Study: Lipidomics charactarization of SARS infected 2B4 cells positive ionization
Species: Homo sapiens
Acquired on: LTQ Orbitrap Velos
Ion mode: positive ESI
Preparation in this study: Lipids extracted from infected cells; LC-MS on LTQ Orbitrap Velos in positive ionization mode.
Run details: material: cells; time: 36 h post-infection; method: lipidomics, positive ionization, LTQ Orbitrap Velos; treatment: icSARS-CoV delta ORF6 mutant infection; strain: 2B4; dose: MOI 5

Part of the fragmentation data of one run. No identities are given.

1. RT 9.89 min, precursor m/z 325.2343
mz: 133.048 i: 7
mz: 251.107 i: 5
mz: 255.143 i: 8
mz: 265.134 i: 5
mz: 269.110 i: 28
mz: 279.167 i: 100
mz: 293.170 i: 7
mz: 297.113 i: 7
mz: 307.139 i: 63
mz: 308.222 i: 22

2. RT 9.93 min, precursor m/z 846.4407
mz: 415.199 i: 100
mz: 432.198 i: 45
mz: 586.538 i: 6
mz: 661.611 i: 49
mz: 710.638 i: 7
mz: 811.337 i: 14
mz: 827.604 i: 7
mz: 828.577 i: 6
mz: 829.435 i: 13
mz: 846.433 i: 13

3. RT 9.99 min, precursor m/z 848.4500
mz: 416.321 i: 40
mz: 649.616 i: 80
mz: 663.557 i: 68
mz: 715.396 i: 42
mz: 747.628 i: 62
mz: 785.380 i: 40
mz: 813.397 i: 100
mz: 830.572 i: 66
mz: 831.541 i: 86
mz: 848.456 i: 47

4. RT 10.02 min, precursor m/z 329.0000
mz: 174.930 i: 11
mz: 176.932 i: 5
mz: 199.026 i: 33
mz: 200.002 i: 10
mz: 250.964 i: 51
mz: 252.952 i: 100
mz: 255.078 i: 4
mz: 293.115 i: 22
mz: 294.145 i: 9
mz: 311.158 i: 18

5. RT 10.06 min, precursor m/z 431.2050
mz: 119.034 i: 32
mz: 133.014 i: 2
mz: 135.052 i: 100
mz: 279.127 i: 11
mz: 281.167 i: 3
mz: 295.165 i: 2
mz: 297.135 i: 56
mz: 311.149 i: 3
mz: 413.233 i: 20
mz: 414.271 i: 3

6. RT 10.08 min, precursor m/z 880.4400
mz: 383.264 i: 8
mz: 450.216 i: 25
mz: 665.353 i: 100
mz: 695.651 i: 10
mz: 793.679 i: 6
mz: 827.473 i: 7
mz: 837.428 i: 6
mz: 845.400 i: 28
mz: 862.484 i: 26
mz: 863.472 i: 19

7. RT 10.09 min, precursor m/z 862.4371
mz: 651.606 i: 25
mz: 677.592 i: 71
mz: 695.474 i: 20
mz: 775.621 i: 26
mz: 799.419 i: 16
mz: 816.337 i: 17
mz: 827.493 i: 100
mz: 844.333 i: 94
mz: 845.342 i: 77
mz: 862.435 i: 55

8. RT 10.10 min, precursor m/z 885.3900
mz: 283.042 i: 10
mz: 453.173 i: 63
mz: 454.165 i: 100
mz: 455.200 i: 72
mz: 603.520 i: 5
mz: 624.671 i: 2
mz: 625.526 i: 29
mz: 850.475 i: 2
mz: 867.316 i: 6
mz: 868.296 i: 4

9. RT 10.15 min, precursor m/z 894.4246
mz: 743.386 i: 13
mz: 759.315 i: 15
mz: 760.347 i: 19
mz: 838.314 i: 15
mz: 848.280 i: 16
mz: 858.428 i: 14
mz: 859.446 i: 50
mz: 876.408 i: 100
mz: 877.453 i: 85
mz: 894.413 i: 59

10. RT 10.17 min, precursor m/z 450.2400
mz: 298.080 i: 3
mz: 299.094 i: 5
mz: 316.054 i: 3
mz: 383.218 i: 21
mz: 394.105 i: 7
mz: 415.186 i: 6
mz: 431.236 i: 4
mz: 432.345 i: 22
mz: 433.173 i: 100
mz: 433.805 i: 3

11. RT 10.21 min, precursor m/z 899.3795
mz: 453.236 i: 44
mz: 487.105 i: 10
mz: 601.318 i: 12
mz: 639.608 i: 14
mz: 839.517 i: 11
mz: 863.389 i: 13
mz: 864.578 i: 13
mz: 881.332 i: 41
mz: 882.325 i: 40
mz: 899.390 i: 100

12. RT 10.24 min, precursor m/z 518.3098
mz: 297.087 i: 8
mz: 462.213 i: 8
mz: 465.159 i: 11
mz: 472.252 i: 7
mz: 483.272 i: 53
mz: 488.192 i: 6
mz: 499.504 i: 6
mz: 500.285 i: 36
mz: 501.213 i: 100
mz: 509.602 i: 6

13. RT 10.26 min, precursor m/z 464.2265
mz: 213.058 i: 13
mz: 237.115 i: 7
mz: 247.029 i: 10
mz: 353.064 i: 100
mz: 394.275 i: 8
mz: 408.209 i: 12
mz: 428.415 i: 8
mz: 429.213 i: 84
mz: 446.190 i: 61
mz: 447.192 i: 96

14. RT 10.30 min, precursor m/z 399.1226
mz: 119.077 i: 51
mz: 187.126 i: 16
mz: 213.037 i: 34
mz: 249.094 i: 23
mz: 297.114 i: 32
mz: 299.134 i: 42
mz: 329.109 i: 17
mz: 353.246 i: 11
mz: 363.229 i: 13
mz: 381.220 i: 100

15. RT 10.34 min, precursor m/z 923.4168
mz: 649.575 i: 24
mz: 663.490 i: 78
mz: 775.116 i: 32
mz: 867.741 i: 24
mz: 879.566 i: 19
mz: 887.337 i: 28
mz: 905.465 i: 100
mz: 906.351 i: 39
mz: 909.132 i: 24
mz: 917.295 i: 17

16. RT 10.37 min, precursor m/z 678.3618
mz: 184.046 i: 15
mz: 209.144 i: 2
mz: 291.281 i: 2
mz: 335.265 i: 2
mz: 493.284 i: 30
mz: 622.330 i: 2
mz: 632.418 i: 2
mz: 643.367 i: 8
mz: 660.345 i: 20
mz: 661.400 i: 100

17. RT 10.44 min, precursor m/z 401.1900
mz: 119.052 i: 100
mz: 133.010 i: 9
mz: 151.002 i: 8
mz: 215.070 i: 8
mz: 233.038 i: 9
mz: 265.072 i: 11
mz: 301.088 i: 5
mz: 331.168 i: 6
mz: 365.213 i: 26
mz: 383.185 i: 40

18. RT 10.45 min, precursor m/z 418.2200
mz: 119.085 i: 100
mz: 120.089 i: 95
mz: 121.092 i: 34
mz: 139.181 i: 8
mz: 153.148 i: 10
mz: 217.991 i: 10
mz: 237.221 i: 10
mz: 295.183 i: 10
mz: 381.448 i: 13

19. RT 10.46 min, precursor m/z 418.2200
mz: 119.038 i: 100
mz: 120.045 i: 99
mz: 121.026 i: 30
mz: 122.023 i: 6
mz: 279.062 i: 8
mz: 280.070 i: 8
mz: 296.084 i: 9
mz: 297.088 i: 24
mz: 298.089 i: 26
mz: 400.166 i: 18

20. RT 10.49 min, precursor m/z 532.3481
mz: 119.041 i: 28
mz: 235.122 i: 43
mz: 236.127 i: 27
mz: 307.088 i: 46
mz: 397.192 i: 28
mz: 398.209 i: 30
mz: 411.192 i: 46
mz: 412.179 i: 53
mz: 497.243 i: 36
mz: 515.328 i: 100

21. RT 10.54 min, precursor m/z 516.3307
mz: 137.996 i: 15
mz: 375.355 i: 12
mz: 382.250 i: 9
mz: 415.207 i: 32
mz: 460.259 i: 6
mz: 470.303 i: 7
mz: 481.280 i: 39
mz: 486.332 i: 15
mz: 498.269 i: 39
mz: 499.266 i: 100

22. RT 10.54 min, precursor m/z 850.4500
mz: 416.193 i: 7
mz: 433.330 i: 7
mz: 435.306 i: 10
mz: 437.193 i: 34
mz: 553.346 i: 100
mz: 651.592 i: 35
mz: 793.346 i: 10
mz: 815.381 i: 10
mz: 832.385 i: 37
mz: 833.465 i: 28

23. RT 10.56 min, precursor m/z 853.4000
mz: 437.186 i: 68
mz: 438.190 i: 100
mz: 439.170 i: 67
mz: 440.043 i: 1
mz: 553.230 i: 3
mz: 554.247 i: 7
mz: 555.276 i: 1
mz: 835.497 i: 1
mz: 836.411 i: 7

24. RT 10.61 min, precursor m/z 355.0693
mz: 236.154 i: 7
mz: 266.968 i: 100
mz: 284.977 i: 14
mz: 309.186 i: 8
mz: 319.147 i: 20
mz: 325.121 i: 12
mz: 327.249 i: 7
mz: 337.193 i: 74
mz: 338.185 i: 6
mz: 339.105 i: 6

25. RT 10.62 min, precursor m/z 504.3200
mz: 363.317 i: 4
mz: 415.215 i: 22
mz: 417.275 i: 4
mz: 419.306 i: 5
mz: 430.273 i: 9
mz: 459.318 i: 6
mz: 469.273 i: 23
mz: 486.373 i: 17
mz: 487.268 i: 100
mz: 495.577 i: 4

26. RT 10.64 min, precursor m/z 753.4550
mz: 233.144 i: 20
mz: 279.197 i: 21
mz: 293.074 i: 35
mz: 339.277 i: 78
mz: 437.248 i: 13
mz: 693.423 i: 77
mz: 707.400 i: 14
mz: 718.496 i: 15
mz: 735.384 i: 69
mz: 736.442 i: 100

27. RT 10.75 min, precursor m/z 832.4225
mz: 295.223 i: 25
mz: 355.064 i: 21
mz: 418.280 i: 20
mz: 633.673 i: 28
mz: 647.528 i: 82
mz: 745.563 i: 53
mz: 797.397 i: 100
mz: 814.366 i: 81
mz: 815.465 i: 95
mz: 832.435 i: 45

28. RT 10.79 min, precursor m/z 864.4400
mz: 604.541 i: 14
mz: 653.559 i: 100
mz: 679.573 i: 85
mz: 788.521 i: 9
mz: 804.646 i: 11
mz: 811.366 i: 11
mz: 828.642 i: 19
mz: 829.526 i: 15
mz: 846.450 i: 73
mz: 847.480 i: 74

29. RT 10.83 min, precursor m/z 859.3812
mz: 207.998 i: 18
mz: 283.019 i: 28
mz: 457.164 i: 9
mz: 553.255 i: 100
mz: 554.258 i: 7
mz: 590.239 i: 8
mz: 591.237 i: 29
mz: 724.312 i: 11
mz: 725.310 i: 55
mz: 859.382 i: 77

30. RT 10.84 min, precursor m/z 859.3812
mz: 282.966 i: 19
mz: 553.294 i: 100
mz: 554.267 i: 31
mz: 599.614 i: 14
mz: 673.550 i: 28
mz: 674.556 i: 19
mz: 724.381 i: 27
mz: 725.349 i: 95
mz: 726.342 i: 42
mz: 771.637 i: 15

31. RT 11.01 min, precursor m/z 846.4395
mz: 415.222 i: 100
mz: 432.216 i: 88
mz: 581.526 i: 7
mz: 661.673 i: 18
mz: 775.015 i: 7
mz: 779.410 i: 10
mz: 793.018 i: 6
mz: 811.519 i: 6
mz: 828.316 i: 19
mz: 829.345 i: 7

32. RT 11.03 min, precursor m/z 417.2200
mz: 119.058 i: 100
mz: 120.061 i: 71
mz: 121.049 i: 19
mz: 127.004 i: 7
mz: 133.019 i: 6
mz: 278.092 i: 5
mz: 279.093 i: 7
mz: 295.091 i: 6
mz: 296.088 i: 17
mz: 297.090 i: 26

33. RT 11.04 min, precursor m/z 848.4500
mz: 221.973 i: 35
mz: 415.298 i: 54
mz: 416.270 i: 59
mz: 417.299 i: 35
mz: 433.231 i: 47
mz: 649.663 i: 38
mz: 663.702 i: 32
mz: 747.607 i: 100
mz: 830.374 i: 60
mz: 831.325 i: 82

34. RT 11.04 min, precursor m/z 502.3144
mz: 361.284 i: 8
mz: 372.089 i: 8
mz: 373.140 i: 12
mz: 413.286 i: 4
mz: 415.204 i: 27
mz: 428.248 i: 4
mz: 429.179 i: 23
mz: 467.169 i: 9
mz: 484.321 i: 23
mz: 485.328 i: 100

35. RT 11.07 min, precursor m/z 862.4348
mz: 282.913 i: 21
mz: 661.862 i: 37
mz: 676.504 i: 34
mz: 677.712 i: 48
mz: 679.169 i: 29
mz: 726.523 i: 20
mz: 775.682 i: 30
mz: 802.482 i: 28
mz: 809.646 i: 21
mz: 827.586 i: 100

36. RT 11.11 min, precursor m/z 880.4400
mz: 465.530 i: 10
mz: 695.528 i: 25
mz: 774.652 i: 11
mz: 793.522 i: 100
mz: 806.498 i: 10
mz: 824.498 i: 32
mz: 827.600 i: 20
mz: 845.485 i: 49
mz: 862.458 i: 92
mz: 863.562 i: 77

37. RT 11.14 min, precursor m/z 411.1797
mz: 105.067 i: 3
mz: 111.004 i: 10
mz: 133.011 i: 100
mz: 215.061 i: 3
mz: 243.053 i: 30
mz: 261.076 i: 32
mz: 277.056 i: 10
mz: 392.346 i: 4
mz: 393.230 i: 21
mz: 394.265 i: 3

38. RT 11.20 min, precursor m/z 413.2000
mz: 119.035 i: 29
mz: 128.989 i: 14
mz: 132.989 i: 24
mz: 173.011 i: 8
mz: 199.028 i: 11
mz: 215.016 i: 9
mz: 245.061 i: 15
mz: 263.092 i: 13
mz: 279.086 i: 100
mz: 395.175 i: 31

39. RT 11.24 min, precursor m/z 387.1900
mz: 101.060 i: 5
mz: 119.085 i: 3
mz: 120.089 i: 2
mz: 175.015 i: 53
mz: 181.026 i: 2
mz: 191.106 i: 7
mz: 227.047 i: 5
mz: 231.078 i: 16
mz: 275.068 i: 25
mz: 331.130 i: 100

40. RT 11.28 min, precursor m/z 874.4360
mz: 569.241 i: 14
mz: 607.331 i: 11
mz: 689.576 i: 47
mz: 740.277 i: 22
mz: 741.302 i: 100
mz: 773.572 i: 15
mz: 787.518 i: 12
mz: 839.453 i: 20
mz: 856.577 i: 40
mz: 857.405 i: 50

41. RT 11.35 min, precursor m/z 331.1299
mz: 83.047 i: 7
mz: 174.966 i: 45
mz: 231.055 i: 34
mz: 249.126 i: 8
mz: 275.061 i: 100
mz: 285.161 i: 8
mz: 295.176 i: 7
mz: 303.179 i: 10
mz: 312.217 i: 8
mz: 313.181 i: 70

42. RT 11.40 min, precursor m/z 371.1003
mz: 91.057 i: 13
mz: 133.065 i: 11
mz: 149.045 i: 6
mz: 283.143 i: 53
mz: 285.009 i: 100
mz: 297.124 i: 21
mz: 315.141 i: 10
mz: 335.255 i: 25
mz: 353.218 i: 16
mz: 355.069 i: 40

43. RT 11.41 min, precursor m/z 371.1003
mz: 240.099 i: 11
mz: 280.162 i: 4
mz: 283.096 i: 4
mz: 297.130 i: 3
mz: 308.114 i: 9
mz: 315.151 i: 6
mz: 335.253 i: 4
mz: 353.209 i: 14
mz: 354.317 i: 3
mz: 355.074 i: 100

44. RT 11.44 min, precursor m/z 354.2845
mz: 103.065 i: 100
mz: 175.058 i: 80
mz: 337.147 i: 45

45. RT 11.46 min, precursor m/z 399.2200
mz: 119.049 i: 100
mz: 120.055 i: 5
mz: 128.980 i: 7
mz: 132.998 i: 5
mz: 249.118 i: 3
mz: 261.075 i: 19
mz: 263.096 i: 12
mz: 279.100 i: 32
mz: 299.133 i: 10
mz: 381.194 i: 23

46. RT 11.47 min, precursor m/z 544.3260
mz: 403.289 i: 29
mz: 457.220 i: 12
mz: 488.302 i: 12
mz: 498.302 i: 14
mz: 509.261 i: 33
mz: 514.311 i: 23
mz: 526.285 i: 80
mz: 527.275 i: 100
mz: 535.524 i: 17
mz: 544.323 i: 16

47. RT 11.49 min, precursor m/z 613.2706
mz: 239.177 i: 39
mz: 327.262 i: 6
mz: 339.928 i: 17
mz: 578.285 i: 7
mz: 583.147 i: 26
mz: 595.203 i: 41
mz: 596.209 i: 100
mz: 596.909 i: 8
mz: 601.188 i: 9
mz: 604.382 i: 10

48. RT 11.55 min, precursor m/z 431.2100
mz: 119.032 i: 13
mz: 133.015 i: 11
mz: 297.077 i: 27
mz: 320.898 i: 12
mz: 343.000 i: 11
mz: 357.179 i: 58
mz: 385.174 i: 23
mz: 413.188 i: 100
mz: 414.146 i: 53
mz: 415.002 i: 13

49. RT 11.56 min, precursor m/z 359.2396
mz: 271.098 i: 9
mz: 285.085 i: 22
mz: 299.136 i: 8
mz: 303.092 i: 22
mz: 313.142 i: 11
mz: 321.198 i: 13
mz: 323.144 i: 13
mz: 331.143 i: 10
mz: 341.165 i: 100
mz: 342.169 i: 11

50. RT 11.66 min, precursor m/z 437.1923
mz: 210.138 i: 29
mz: 228.153 i: 18
mz: 363.215 i: 39
mz: 381.218 i: 13
mz: 391.193 i: 11
mz: 401.066 i: 17
mz: 418.317 i: 13
mz: 419.249 i: 100
mz: 420.248 i: 27
mz: 437.189 i: 79

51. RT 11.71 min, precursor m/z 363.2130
mz: 195.056 i: 6
mz: 241.098 i: 4
mz: 249.103 i: 20
mz: 263.073 i: 17
mz: 293.085 i: 57
mz: 307.065 i: 59
mz: 317.171 i: 12
mz: 333.172 i: 100
mz: 335.155 i: 13
mz: 345.158 i: 25

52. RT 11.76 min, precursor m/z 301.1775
mz: 203.154 i: 6
mz: 241.142 i: 8
mz: 245.113 i: 15
mz: 255.153 i: 24
mz: 259.147 i: 8
mz: 265.159 i: 9
mz: 273.168 i: 15
mz: 282.208 i: 8
mz: 283.153 i: 100
mz: 284.151 i: 5

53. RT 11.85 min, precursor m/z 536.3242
mz: 115.075 i: 100
mz: 149.045 i: 32
mz: 167.055 i: 13
mz: 184.073 i: 9
mz: 281.051 i: 40
mz: 299.061 i: 56
mz: 344.976 i: 22
mz: 415.034 i: 8
mz: 460.949 i: 13
mz: 520.917 i: 81

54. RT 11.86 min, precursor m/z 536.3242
mz: 281.018 i: 6
mz: 480.270 i: 2
mz: 501.241 i: 100
mz: 503.075 i: 9
mz: 506.600 i: 1
mz: 517.240 i: 1
mz: 518.467 i: 13
mz: 519.186 i: 33
mz: 520.311 i: 2
mz: 520.987 i: 2

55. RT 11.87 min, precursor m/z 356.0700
mz: 91.057 i: 22
mz: 266.999 i: 4
mz: 267.999 i: 4
mz: 268.978 i: 8
mz: 269.978 i: 7
mz: 285.009 i: 96
mz: 286.009 i: 100
mz: 299.090 i: 4
mz: 340.038 i: 3
mz: 356.070 i: 87

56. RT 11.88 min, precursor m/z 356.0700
mz: 266.983 i: 100
mz: 267.983 i: 63
mz: 285.007 i: 12
mz: 286.002 i: 9
mz: 299.122 i: 8
mz: 319.218 i: 11
mz: 337.202 i: 22
mz: 338.191 i: 15
mz: 339.055 i: 9
mz: 340.012 i: 6

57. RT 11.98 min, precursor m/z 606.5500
mz: 247.214 i: 10
mz: 265.208 i: 50
mz: 266.218 i: 21
mz: 267.224 i: 23
mz: 321.255 i: 10
mz: 571.311 i: 11
mz: 588.324 i: 11
mz: 589.312 i: 16
mz: 597.552 i: 31
mz: 606.557 i: 100

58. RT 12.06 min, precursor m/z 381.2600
mz: 185.067 i: 23
mz: 279.139 i: 17
mz: 280.154 i: 28
mz: 281.203 i: 13
mz: 325.200 i: 16
mz: 335.203 i: 30
mz: 345.194 i: 16
mz: 349.211 i: 14
mz: 363.195 i: 100
mz: 364.169 i: 25

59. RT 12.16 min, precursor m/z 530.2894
mz: 135.039 i: 100
mz: 233.050 i: 1
mz: 277.112 i: 3
mz: 363.240 i: 3
mz: 419.224 i: 87
mz: 457.278 i: 2
mz: 508.802 i: 1
mz: 511.263 i: 1
mz: 512.314 i: 3
mz: 513.301 i: 10

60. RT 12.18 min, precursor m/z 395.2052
mz: 133.001 i: 3
mz: 155.079 i: 21
mz: 199.076 i: 3
mz: 225.086 i: 100
mz: 245.055 i: 4
mz: 261.060 i: 6
mz: 321.179 i: 8
mz: 335.138 i: 4
mz: 349.216 i: 5
mz: 377.212 i: 18

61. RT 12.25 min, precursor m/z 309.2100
mz: 115.039 i: 32
mz: 165.054 i: 8
mz: 179.106 i: 5
mz: 193.122 i: 11
mz: 203.106 i: 5
mz: 207.101 i: 28
mz: 221.117 i: 100
mz: 253.143 i: 85
mz: 277.180 i: 7
mz: 309.206 i: 24

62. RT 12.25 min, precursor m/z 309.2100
mz: 115.023 i: 6
mz: 161.098 i: 4
mz: 193.105 i: 3
mz: 207.082 i: 18
mz: 221.103 i: 63
mz: 253.114 i: 100
mz: 263.187 i: 8
mz: 277.152 i: 52
mz: 281.167 i: 3
mz: 291.196 i: 14

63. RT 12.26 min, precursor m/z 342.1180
mz: 97.034 i: 26
mz: 98.025 i: 46
mz: 115.988 i: 29
mz: 133.014 i: 100
mz: 151.039 i: 55
mz: 248.073 i: 27
mz: 265.093 i: 23
mz: 266.061 i: 27
mz: 323.190 i: 44
mz: 324.176 i: 50

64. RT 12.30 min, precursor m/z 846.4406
mz: 564.344 i: 6
mz: 660.552 i: 11
mz: 661.620 i: 100
mz: 731.577 i: 9
mz: 737.435 i: 7
mz: 745.514 i: 6
mz: 811.357 i: 22
mz: 827.670 i: 8
mz: 828.439 i: 22
mz: 829.397 i: 14

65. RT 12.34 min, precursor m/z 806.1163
mz: 184.073 i: 37
mz: 185.059 i: 13
mz: 197.071 i: 9
mz: 233.026 i: 40
mz: 568.134 i: 26
mz: 632.094 i: 52
mz: 681.070 i: 7
mz: 708.124 i: 8
mz: 725.128 i: 21
mz: 789.089 i: 100

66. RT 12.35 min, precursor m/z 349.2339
mz: 221.102 i: 2
mz: 249.128 i: 65
mz: 261.112 i: 3
mz: 279.137 i: 100
mz: 297.141 i: 1
mz: 303.201 i: 1
mz: 319.206 i: 6
mz: 321.218 i: 6
mz: 331.180 i: 17

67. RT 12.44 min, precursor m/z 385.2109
mz: 119.086 i: 2
mz: 221.151 i: 3
mz: 249.146 i: 23
mz: 261.146 i: 2
mz: 279.156 i: 12
mz: 285.123 i: 23
mz: 297.167 i: 2
mz: 331.224 i: 5
mz: 349.234 i: 100
mz: 385.211 i: 28

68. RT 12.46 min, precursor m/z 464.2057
mz: 317.190 i: 7
mz: 387.172 i: 7
mz: 408.267 i: 11
mz: 418.267 i: 8
mz: 428.246 i: 4
mz: 429.317 i: 9
mz: 442.730 i: 13
mz: 446.141 i: 45
mz: 447.172 i: 100
mz: 455.147 i: 5

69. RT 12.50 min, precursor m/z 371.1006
mz: 149.006 i: 3
mz: 283.058 i: 2
mz: 297.107 i: 6
mz: 311.172 i: 6
mz: 315.116 i: 6
mz: 325.194 i: 14
mz: 335.170 i: 4
mz: 352.222 i: 4
mz: 353.200 i: 23
mz: 355.027 i: 100

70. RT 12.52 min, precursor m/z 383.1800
mz: 119.048 i: 100
mz: 132.992 i: 7
mz: 185.029 i: 12
mz: 186.040 i: 12
mz: 187.044 i: 8
mz: 215.035 i: 16
mz: 233.057 i: 14
mz: 337.190 i: 8
mz: 347.179 i: 34
mz: 365.175 i: 32

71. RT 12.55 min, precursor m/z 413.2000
mz: 119.047 i: 6
mz: 133.027 i: 16
mz: 261.077 i: 1
mz: 263.089 i: 2
mz: 279.098 i: 100
mz: 395.185 i: 22

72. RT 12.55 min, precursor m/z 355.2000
mz: 179.067 i: 5
mz: 215.044 i: 7
mz: 221.151 i: 45
mz: 249.146 i: 49
mz: 267.156 i: 3
mz: 285.009 i: 7
mz: 285.123 i: 7
mz: 291.229 i: 5
mz: 319.224 i: 100
mz: 355.200 i: 19

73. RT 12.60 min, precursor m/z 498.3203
mz: 272.061 i: 19
mz: 273.064 i: 20
mz: 357.188 i: 23
mz: 421.111 i: 100
mz: 422.117 i: 97
mz: 442.211 i: 27
mz: 462.258 i: 29
mz: 463.182 i: 24
mz: 480.260 i: 93
mz: 481.259 i: 77

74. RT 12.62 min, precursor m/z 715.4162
mz: 221.102 i: 16
mz: 249.117 i: 9
mz: 319.196 i: 100
mz: 655.515 i: 3
mz: 656.490 i: 3
mz: 669.204 i: 3
mz: 680.346 i: 10
mz: 685.111 i: 3
mz: 697.319 i: 15
mz: 698.369 i: 42

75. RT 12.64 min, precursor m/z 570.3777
mz: 133.066 i: 4
mz: 135.080 i: 100
mz: 136.084 i: 35
mz: 173.096 i: 7
mz: 285.149 i: 12
mz: 286.151 i: 9
mz: 325.181 i: 9
mz: 326.184 i: 12
mz: 370.895 i: 3
mz: 519.714 i: 3

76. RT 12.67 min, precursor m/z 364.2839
mz: 196.076 i: 12
mz: 251.046 i: 27
mz: 252.050 i: 44
mz: 266.284 i: 100
mz: 307.110 i: 15
mz: 308.112 i: 56
mz: 334.241 i: 18
mz: 346.243 i: 65
mz: 347.258 i: 30
mz: 364.287 i: 92

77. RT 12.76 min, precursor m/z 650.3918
mz: 156.970 i: 9
mz: 271.038 i: 13
mz: 384.988 i: 2
mz: 573.408 i: 2
mz: 614.760 i: 11
mz: 615.393 i: 100
mz: 632.380 i: 1
mz: 633.404 i: 5

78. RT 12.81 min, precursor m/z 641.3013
mz: 267.227 i: 59
mz: 340.003 i: 21
mz: 585.262 i: 9
mz: 595.351 i: 8
mz: 605.475 i: 5
mz: 606.333 i: 11
mz: 611.517 i: 6
mz: 622.703 i: 5
mz: 623.404 i: 42
mz: 624.284 i: 100

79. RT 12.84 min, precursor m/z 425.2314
mz: 119.033 i: 100
mz: 132.992 i: 12
mz: 141.014 i: 8
mz: 161.068 i: 12
mz: 171.049 i: 5
mz: 187.024 i: 8
mz: 215.029 i: 26
mz: 233.045 i: 6
mz: 275.122 i: 24
mz: 291.104 i: 22

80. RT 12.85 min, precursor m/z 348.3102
mz: 122.064 i: 14
mz: 166.087 i: 27
mz: 249.076 i: 33
mz: 256.248 i: 90
mz: 279.242 i: 21
mz: 292.170 i: 47
mz: 300.322 i: 58
mz: 306.261 i: 14
mz: 330.228 i: 100
mz: 331.186 i: 53

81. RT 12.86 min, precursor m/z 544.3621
mz: 285.147 i: 8
mz: 403.281 i: 17
mz: 471.344 i: 9
mz: 496.229 i: 52
mz: 509.334 i: 12
mz: 514.343 i: 91
mz: 526.310 i: 100
mz: 527.296 i: 66
mz: 527.956 i: 7
mz: 535.651 i: 9

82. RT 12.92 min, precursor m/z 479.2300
mz: 227.081 i: 19
mz: 228.073 i: 22
mz: 405.245 i: 11
mz: 409.193 i: 10
mz: 423.162 i: 15
mz: 433.391 i: 7
mz: 443.223 i: 9
mz: 461.165 i: 99
mz: 462.191 i: 100
mz: 462.936 i: 7

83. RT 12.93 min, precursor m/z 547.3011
mz: 119.085 i: 54
mz: 133.064 i: 9
mz: 135.080 i: 12
mz: 207.998 i: 11
mz: 219.101 i: 5
mz: 221.151 i: 11
mz: 233.153 i: 100
mz: 269.127 i: 11
mz: 340.293 i: 7
mz: 547.305 i: 13

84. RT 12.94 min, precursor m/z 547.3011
mz: 233.109 i: 58
mz: 273.114 i: 31
mz: 393.298 i: 17
mz: 427.179 i: 21
mz: 501.281 i: 18
mz: 511.328 i: 22
mz: 517.221 i: 46
mz: 529.317 i: 100
mz: 530.286 i: 63
mz: 538.513 i: 17

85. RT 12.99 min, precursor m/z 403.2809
mz: 291.211 i: 4
mz: 333.210 i: 100
mz: 333.821 i: 4
mz: 347.167 i: 7
mz: 357.200 i: 10
mz: 361.277 i: 20
mz: 365.285 i: 5
mz: 367.215 i: 6
mz: 385.258 i: 24
mz: 386.204 i: 5

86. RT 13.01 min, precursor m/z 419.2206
mz: 107.034 i: 8
mz: 135.033 i: 100
mz: 325.157 i: 12
mz: 345.215 i: 24
mz: 349.228 i: 13
mz: 363.162 i: 35
mz: 373.226 i: 8
mz: 383.164 i: 11
mz: 401.234 i: 29
mz: 402.342 i: 57

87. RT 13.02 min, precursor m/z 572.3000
mz: 133.065 i: 10
mz: 135.080 i: 100
mz: 136.084 i: 73
mz: 137.087 i: 19
mz: 173.096 i: 8
mz: 174.099 i: 9
mz: 286.152 i: 13
mz: 287.155 i: 14
mz: 326.183 i: 9
mz: 327.186 i: 13

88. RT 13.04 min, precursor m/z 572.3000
mz: 135.008 i: 32
mz: 136.076 i: 26
mz: 285.096 i: 34
mz: 286.097 i: 53
mz: 287.113 i: 44
mz: 326.140 i: 47
mz: 327.119 i: 62
mz: 328.166 i: 54
mz: 554.284 i: 23
mz: 555.366 i: 100

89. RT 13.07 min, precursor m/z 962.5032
mz: 209.063 i: 6
mz: 325.177 i: 2
mz: 493.238 i: 93
mz: 737.382 i: 3
mz: 776.169 i: 1
mz: 777.410 i: 100
mz: 783.880 i: 2
mz: 927.521 i: 2
mz: 944.815 i: 7
mz: 945.498 i: 29

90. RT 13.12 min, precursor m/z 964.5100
mz: 493.229 i: 22
mz: 494.310 i: 34
mz: 495.235 i: 34
mz: 777.536 i: 7
mz: 778.568 i: 27
mz: 779.439 i: 100
mz: 901.538 i: 4
mz: 929.634 i: 6
mz: 946.340 i: 16
mz: 947.487 i: 34

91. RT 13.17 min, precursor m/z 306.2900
mz: 74.079 i: 3
mz: 118.060 i: 2
mz: 122.042 i: 15
mz: 123.033 i: 6
mz: 256.264 i: 8
mz: 257.260 i: 100
mz: 258.266 i: 6
mz: 287.271 i: 38
mz: 288.284 i: 2
mz: 306.293 i: 11

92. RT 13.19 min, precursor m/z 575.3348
mz: 299.146 i: 100
mz: 301.177 i: 16
mz: 333.271 i: 12
mz: 515.341 i: 11
mz: 519.233 i: 11
mz: 529.262 i: 18
mz: 540.312 i: 13
mz: 545.374 i: 16
mz: 557.286 i: 59
mz: 558.358 i: 38

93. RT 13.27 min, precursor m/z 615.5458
mz: 256.263 i: 3
mz: 286.274 i: 4
mz: 304.285 i: 2
mz: 312.270 i: 1
mz: 329.284 i: 3
mz: 330.281 i: 12
mz: 356.297 i: 1
mz: 433.345 i: 1
mz: 479.240 i: 2
mz: 615.548 i: 100

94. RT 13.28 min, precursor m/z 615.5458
mz: 256.199 i: 11
mz: 286.193 i: 18
mz: 304.228 i: 16
mz: 312.240 i: 50
mz: 330.245 i: 14
mz: 433.345 i: 28
mz: 479.230 i: 100
mz: 480.236 i: 11
mz: 597.239 i: 16
mz: 598.301 i: 44

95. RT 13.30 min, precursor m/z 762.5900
mz: 183.992 i: 100
mz: 185.005 i: 26
mz: 185.992 i: 12
mz: 378.240 i: 2
mz: 577.517 i: 53
mz: 621.480 i: 5
mz: 719.473 i: 4
mz: 727.326 i: 5
mz: 744.432 i: 6
mz: 745.428 i: 8

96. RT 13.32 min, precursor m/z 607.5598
mz: 352.189 i: 21
mz: 353.182 i: 32
mz: 547.389 i: 10
mz: 551.299 i: 36
mz: 561.296 i: 9
mz: 572.339 i: 29
mz: 577.315 i: 13
mz: 589.321 i: 53
mz: 590.377 i: 100
mz: 591.361 i: 9

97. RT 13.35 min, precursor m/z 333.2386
mz: 127.018 i: 11
mz: 233.113 i: 63
mz: 263.110 i: 45
mz: 277.164 i: 15
mz: 287.169 i: 13
mz: 297.171 i: 9
mz: 303.175 i: 20
mz: 305.151 i: 9
mz: 314.262 i: 16
mz: 315.181 i: 100

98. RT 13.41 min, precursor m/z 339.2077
mz: 239.081 i: 14
mz: 253.096 i: 3
mz: 265.151 i: 2
mz: 269.102 i: 5
mz: 277.130 i: 8
mz: 279.129 i: 5
mz: 283.105 i: 100
mz: 295.136 i: 19
mz: 303.208 i: 7
mz: 321.185 i: 19

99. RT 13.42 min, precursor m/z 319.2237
mz: 221.103 i: 16
mz: 237.156 i: 2
mz: 245.118 i: 1
mz: 249.150 i: 100
mz: 262.161 i: 2
mz: 263.090 i: 7
mz: 273.194 i: 3
mz: 291.218 i: 14
mz: 300.234 i: 1
mz: 301.172 i: 22

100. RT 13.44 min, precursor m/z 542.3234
mz: 124.915 i: 1
mz: 183.998 i: 100
mz: 486.269 i: 2
mz: 495.322 i: 1
mz: 496.315 i: 1
mz: 506.336 i: 1
mz: 507.328 i: 3
mz: 512.305 i: 2
mz: 524.294 i: 98
mz: 525.356 i: 13

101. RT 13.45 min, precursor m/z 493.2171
mz: 107.049 i: 4
mz: 135.080 i: 100
mz: 173.096 i: 11
mz: 184.073 i: 37
mz: 185.077 i: 6
mz: 191.107 i: 5
mz: 209.117 i: 38
mz: 325.179 i: 14
mz: 357.146 i: 7
mz: 419.188 i: 3

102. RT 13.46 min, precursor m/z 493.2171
mz: 135.014 i: 27
mz: 184.006 i: 34
mz: 209.052 i: 29
mz: 325.148 i: 40
mz: 437.196 i: 23
mz: 457.266 i: 24
mz: 471.807 i: 83
mz: 475.280 i: 100
mz: 476.190 i: 77
mz: 484.392 i: 23

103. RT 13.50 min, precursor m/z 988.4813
mz: 235.044 i: 7
mz: 493.233 i: 100
mz: 519.213 i: 87
mz: 569.415 i: 9
mz: 737.426 i: 14
mz: 803.381 i: 82
mz: 928.701 i: 34
mz: 953.637 i: 8
mz: 970.510 i: 9
mz: 971.555 i: 87

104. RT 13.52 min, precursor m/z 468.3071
mz: 184.028 i: 100
mz: 450.299 i: 95
mz: 451.246 i: 13
mz: 459.726 i: 2

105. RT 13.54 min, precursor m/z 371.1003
mz: 271.125 i: 46
mz: 285.009 i: 100
mz: 297.148 i: 26
mz: 315.159 i: 31
mz: 315.229 i: 18
mz: 325.217 i: 20
mz: 333.240 i: 70
mz: 334.243 i: 20
mz: 353.210 i: 32
mz: 355.070 i: 41

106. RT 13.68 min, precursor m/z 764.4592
mz: 156.972 i: 23
mz: 229.072 i: 4
mz: 271.021 i: 50
mz: 385.166 i: 9
mz: 499.069 i: 6
mz: 623.520 i: 10
mz: 687.391 i: 4
mz: 704.478 i: 16
mz: 729.367 i: 100
mz: 747.500 i: 28

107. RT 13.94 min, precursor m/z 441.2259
mz: 119.051 i: 100
mz: 133.031 i: 7
mz: 145.058 i: 9
mz: 243.070 i: 18
mz: 321.115 i: 51
mz: 367.209 i: 11
mz: 381.220 i: 8
mz: 397.214 i: 8
mz: 423.281 i: 32
mz: 424.302 i: 21

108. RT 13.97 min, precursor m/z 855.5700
mz: 291.192 i: 1
mz: 793.570 i: 4
mz: 794.603 i: 29
mz: 795.553 i: 100
mz: 796.467 i: 2
mz: 837.576 i: 55
mz: 838.534 i: 69
mz: 839.195 i: 3

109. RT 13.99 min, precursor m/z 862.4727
mz: 493.324 i: 2
mz: 677.599 i: 8
mz: 726.519 i: 5
mz: 775.548 i: 3
mz: 789.339 i: 3
mz: 799.507 i: 2
mz: 827.411 i: 100
mz: 828.287 i: 3
mz: 844.538 i: 8
mz: 845.479 i: 11

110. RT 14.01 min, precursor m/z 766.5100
mz: 184.010 i: 1
mz: 291.185 i: 2
mz: 335.234 i: 1
mz: 625.546 i: 12
mz: 705.509 i: 6
mz: 706.521 i: 75
mz: 707.548 i: 1
mz: 731.505 i: 1
mz: 749.493 i: 100
mz: 750.216 i: 4

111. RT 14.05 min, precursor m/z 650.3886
mz: 415.281 i: 4
mz: 447.206 i: 7
mz: 465.326 i: 5
mz: 539.205 i: 6
mz: 559.238 i: 11
mz: 577.296 i: 36
mz: 604.457 i: 4
mz: 615.308 i: 58
mz: 632.614 i: 24
mz: 633.391 i: 100

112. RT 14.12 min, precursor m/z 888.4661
mz: 209.019 i: 2
mz: 419.206 i: 9
mz: 493.253 i: 100
mz: 569.299 i: 9
mz: 703.379 i: 41
mz: 737.304 i: 28
mz: 776.795 i: 2
mz: 777.437 i: 71
mz: 870.265 i: 2
mz: 871.421 i: 12

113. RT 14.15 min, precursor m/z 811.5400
mz: 291.209 i: 3
mz: 309.162 i: 2
mz: 335.252 i: 2
mz: 353.196 i: 2
mz: 749.583 i: 3
mz: 750.609 i: 21
mz: 751.560 i: 80
mz: 793.621 i: 86
mz: 794.533 i: 100
mz: 795.176 i: 5

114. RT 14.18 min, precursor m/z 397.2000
mz: 119.045 i: 32
mz: 133.011 i: 6
mz: 149.038 i: 5
mz: 171.081 i: 7
mz: 173.041 i: 7
mz: 199.065 i: 18
mz: 207.049 i: 11
mz: 217.091 i: 13
mz: 245.068 i: 5
mz: 263.082 i: 100

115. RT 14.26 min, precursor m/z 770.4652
mz: 184.073 i: 10
mz: 770.465 i: 100

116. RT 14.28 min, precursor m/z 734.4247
mz: 183.999 i: 99
mz: 184.926 i: 4
mz: 493.241 i: 6
mz: 549.341 i: 8
mz: 593.625 i: 2
mz: 674.468 i: 3
mz: 704.384 i: 2
mz: 716.315 i: 11
mz: 717.437 i: 100
mz: 718.313 i: 2

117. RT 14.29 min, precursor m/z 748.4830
mz: 91.054 i: 2
mz: 93.070 i: 1
mz: 119.085 i: 2
mz: 133.101 i: 2
mz: 184.073 i: 100
mz: 185.077 i: 15
mz: 186.078 i: 7
mz: 266.283 i: 3
mz: 364.260 i: 4
mz: 385.273 i: 17

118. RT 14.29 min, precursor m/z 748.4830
mz: 184.007 i: 11
mz: 184.990 i: 2
mz: 364.248 i: 30
mz: 385.252 i: 11
mz: 390.277 i: 2
mz: 607.529 i: 2
mz: 661.496 i: 2
mz: 705.468 i: 100
mz: 706.214 i: 3
mz: 730.486 i: 8
